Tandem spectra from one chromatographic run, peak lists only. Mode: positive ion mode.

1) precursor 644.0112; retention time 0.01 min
|peak_mz|Rel. Int. [%]|
|:---|:---|
|644.011|100|
|602.022|46|
|582.015|6|
|562.007|5|

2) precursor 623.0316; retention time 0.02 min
|peak_mz|Rel. Int. [%]|
|:---|:---|
|623.032|100|
|540.004|84|
|477.986|36|
|558.015|30|
|393.964|20|
|475.989|20|
|455.982|16|
|415.966|13|
|331.942|11|
|413.969|11|
|541.006|11|
|351.951|8|
|289.930|6|
|457.979|5|
|478.985|5|
|353.946|4|
|395.956|4|
|373.957|4|
|333.939|4|
|125.962|4|

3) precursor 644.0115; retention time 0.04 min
|peak_mz|Rel. Int. [%]|
|:---|:---|
|644.009|100|
|602.018|37|
|603.028|6|
|582.008|6|

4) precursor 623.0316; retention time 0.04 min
|peak_mz|Rel. Int. [%]|
|:---|:---|
|623.031|100|
|540.004|83|
|477.984|30|
|558.015|29|
|475.989|17|
|455.982|16|
|393.962|16|
|413.968|12|
|415.965|11|
|541.005|9|
|331.943|9|
|351.950|7|
|289.930|5|
|457.979|5|
|287.934|4|
|373.956|4|
|353.946|4|

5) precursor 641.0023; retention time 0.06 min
|peak_mz|Rel. Int. [%]|
|:---|:---|
|602.022|100|
|603.025|18|
|641.004|13|
|622.039|10|
|540.004|10|

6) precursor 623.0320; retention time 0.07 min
|peak_mz|Rel. Int. [%]|
|:---|:---|
|623.031|100|
|540.004|83|
|477.985|30|
|558.015|27|
|393.963|18|
|475.988|17|
|455.982|16|
|415.966|12|
|413.969|12|
|541.005|10|
|331.944|8|
|351.950|6|
|289.930|6|
|457.978|5|
|478.981|5|

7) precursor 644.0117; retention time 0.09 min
|peak_mz|Rel. Int. [%]|
|:---|:---|
|644.010|100|
|602.020|23|
|603.032|7|
|518.008|6|
|582.014|5|
|539.994|5|

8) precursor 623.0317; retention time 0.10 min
|peak_mz|Rel. Int. [%]|
|:---|:---|
|623.032|100|
|540.004|83|
|477.985|33|
|558.015|28|
|393.963|18|
|475.990|18|
|455.983|16|
|415.966|12|
|413.969|12|
|541.007|10|
|331.943|9|
|351.950|8|
|289.931|7|
|353.946|4|
|457.980|4|
|478.988|4|

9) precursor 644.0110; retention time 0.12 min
|peak_mz|Rel. Int. [%]|
|:---|:---|
|644.011|100|
|602.023|35|
|317.480|7|
|603.020|6|

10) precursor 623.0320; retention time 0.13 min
|peak_mz|Rel. Int. [%]|
|:---|:---|
|623.032|100|
|540.004|80|
|477.986|31|
|558.015|26|
|393.962|17|
|475.989|16|
|455.982|15|
|415.966|11|
|413.970|10|
|331.943|8|
|541.005|7|
|351.949|7|
|289.930|6|
|457.979|5|
|353.945|4|
|395.959|4|
|290.914|3|

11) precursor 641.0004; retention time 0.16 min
|peak_mz|Rel. Int. [%]|
|:---|:---|
|602.019|100|

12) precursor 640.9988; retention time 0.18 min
|peak_mz|Rel. Int. [%]|
|:---|:---|
|602.022|100|
|603.031|24|

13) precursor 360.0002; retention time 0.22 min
|peak_mz|Rel. Int. [%]|
|:---|:---|
|84.993|100|
|145.023|91|
|127.009|81|
|96.995|41|
|205.047|41|
|163.035|29|
|108.997|27|
|115.008|11|
|175.033|11|
|99.011|10|
|80.997|9|
|187.033|9|
|68.994|8|
|87.008|7|
|206.053|7|
|239.027|7|
|91.005|6|
|146.026|6|
|327.102|6|
|224.987|6|
|194.049|6|
|179.042|6|
|164.035|5|
|172.026|5|
|209.015|4|
|132.929|4|
|85.996|4|
|207.052|4|

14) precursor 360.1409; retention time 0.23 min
|peak_mz|Rel. Int. [%]|
|:---|:---|
|84.993|100|
|145.023|81|
|127.009|79|
|96.995|45|
|108.997|29|
|163.036|18|
|99.011|15|
|80.997|13|
|115.007|12|
|187.033|11|
|68.995|9|
|205.047|8|
|91.004|7|
|172.027|7|
|128.014|6|
|118.055|5|
|179.042|5|
|135.037|5|
|156.010|4|
|175.030|4|
|146.026|4|
|110.000|4|
|178.026|4|
|239.026|4|
|192.024|4|
|232.982|4|
|85.996|4|
|206.051|4|

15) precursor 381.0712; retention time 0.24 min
|peak_mz|Rel. Int. [%]|
|:---|:---|
|175.035|100|
|231.066|38|
|187.035|17|
|205.047|10|
|189.051|8|
|217.048|8|
|202.038|5|
|118.056|5|
|203.034|5|
|209.013|4|
|232.982|4|
|229.054|4|
|138.026|4|
|231.031|4|
|228.066|4|
|193.035|4|
|176.039|3|
|262.994|3|
|234.979|3|
|244.985|3|

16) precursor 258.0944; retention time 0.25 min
|peak_mz|Rel. Int. [%]|
|:---|:---|
|124.971|100|
|104.074|67|
|184.051|61|
|124.009|28|
|86.061|27|
|98.950|17|
|166.038|10|
|258.091|5|
|105.078|4|
|185.054|4|
|71.034|4|
|125.013|3|
|175.025|3|

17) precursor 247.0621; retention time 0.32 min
|peak_mz|Rel. Int. [%]|
|:---|:---|
|113.003|100|
|136.034|17|
|95.974|8|
|116.040|7|
|186.089|7|
|114.005|7|
|124.008|6|
|247.060|6|
|84.009|4|
|107.025|4|
|69.990|4|

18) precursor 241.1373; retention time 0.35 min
|peak_mz|Rel. Int. [%]|
|:---|:---|
|241.137|100|
|196.076|12|
|84.045|5|
|128.080|3|
|168.079|3|
|70.028|2|
|197.073|2|
|100.079|1|
|144.074|1|

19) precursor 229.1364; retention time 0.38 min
|peak_mz|Rel. Int. [%]|
|:---|:---|
|142.059|100|
|229.137|80|
|70.027|19|
|114.024|14|
|170.058|11|
|124.046|8|
|143.062|7|
|98.026|6|
|115.031|4|
|84.045|4|
|151.014|3|

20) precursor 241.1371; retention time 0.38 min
|peak_mz|Rel. Int. [%]|
|:---|:---|
|241.137|100|
|196.074|13|
|128.077|8|
|84.044|7|
|168.078|5|
|197.077|3|
|213.139|2|
|225.984|2|
|97.033|2|

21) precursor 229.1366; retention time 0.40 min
|peak_mz|Rel. Int. [%]|
|:---|:---|
|142.059|100|
|229.136|70|
|114.024|15|
|70.027|11|
|143.062|6|
|116.041|6|
|114.060|5|
|96.047|4|
|98.026|3|
|124.047|3|

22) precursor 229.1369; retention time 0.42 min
|peak_mz|Rel. Int. [%]|
|:---|:---|
|142.059|100|
|229.136|94|
|70.027|22|
|143.064|10|
|124.048|7|
|96.047|6|
|114.024|6|
|126.061|4|
|93.036|4|

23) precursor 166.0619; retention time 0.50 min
|peak_mz|Rel. Int. [%]|
|:---|:---|
|120.050|100|
|103.021|100|
|121.053|12|
|91.019|12|
|93.036|9|
|104.027|9|
|84.926|6|
|95.014|5|
|77.001|4|
|119.043|4|
|79.019|3|

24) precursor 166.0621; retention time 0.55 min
|peak_mz|Rel. Int. [%]|
|:---|:---|
|120.050|100|
|103.021|89|
|121.054|11|
|91.019|9|
|93.035|8|
|84.924|7|
|104.024|4|
|79.018|3|

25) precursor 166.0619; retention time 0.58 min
|peak_mz|Rel. Int. [%]|
|:---|:---|
|120.050|100|
|103.021|99|
|93.036|15|
|84.923|12|
|121.055|10|
|104.024|7|
|107.019|7|
|91.021|6|
|95.014|4|
|77.000|4|
|119.043|3|
|120.951|3|

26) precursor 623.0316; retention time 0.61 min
|peak_mz|Rel. Int. [%]|
|:---|:---|
|623.032|100|
|540.004|90|
|477.985|35|
|558.013|31|
|475.989|21|
|393.963|21|
|455.982|17|
|413.970|14|
|415.966|11|
|331.943|10|
|541.007|10|
|351.951|9|
|289.929|7|
|457.977|6|
|269.922|5|
|291.925|4|
|395.959|4|
|290.914|4|
|353.946|4|
|125.962|4|
|478.983|4|
|311.934|4|

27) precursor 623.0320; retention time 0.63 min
|peak_mz|Rel. Int. [%]|
|:---|:---|
|623.032|100|
|540.004|91|
|477.986|35|
|558.016|29|
|393.963|22|
|475.989|20|
|455.982|18|
|413.969|13|
|415.966|11|
|541.006|11|
|331.942|11|
|351.951|8|
|457.979|6|
|289.930|6|
|353.946|4|
|311.936|4|
|291.926|4|
|395.959|4|
|269.922|4|
|478.983|4|

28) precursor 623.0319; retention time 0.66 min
|peak_mz|Rel. Int. [%]|
|:---|:---|
|623.032|100|
|540.004|82|
|477.984|33|
|558.015|27|
|475.989|16|
|393.964|16|
|455.982|15|
|413.969|13|
|415.967|10|
|541.006|10|
|331.943|9|
|351.951|7|
|457.979|5|
|289.930|5|
|373.955|4|
|353.947|4|
|478.981|4|
|329.945|4|

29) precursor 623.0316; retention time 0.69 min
|peak_mz|Rel. Int. [%]|
|:---|:---|
|623.031|100|
|540.003|92|
|477.985|36|
|558.015|30|
|393.963|23|
|475.989|22|
|455.983|18|
|413.971|15|
|415.965|13|
|331.943|11|
|351.951|9|
|541.007|9|
|289.930|6|
|457.978|6|
|287.933|5|
|395.959|5|
|290.914|4|
|329.946|4|
|269.922|4|
|352.935|4|
|353.947|4|
|291.926|4|
|478.984|4|

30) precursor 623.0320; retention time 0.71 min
|peak_mz|Rel. Int. [%]|
|:---|:---|
|623.032|100|
|540.004|80|
|477.984|31|
|558.014|25|
|393.963|18|
|475.989|17|
|455.982|17|
|413.969|13|
|415.965|12|
|331.942|10|
|541.007|8|
|351.950|7|
|289.929|6|
|457.980|5|
|333.938|4|
|353.946|4|
|269.921|4|
|291.925|3|

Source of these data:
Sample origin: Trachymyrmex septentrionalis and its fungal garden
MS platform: impact HD
Material: fungus garden
Latitude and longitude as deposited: 35.86 N, 78.76 W
Extract: dichloromethane:methanol 2:1
Dataset: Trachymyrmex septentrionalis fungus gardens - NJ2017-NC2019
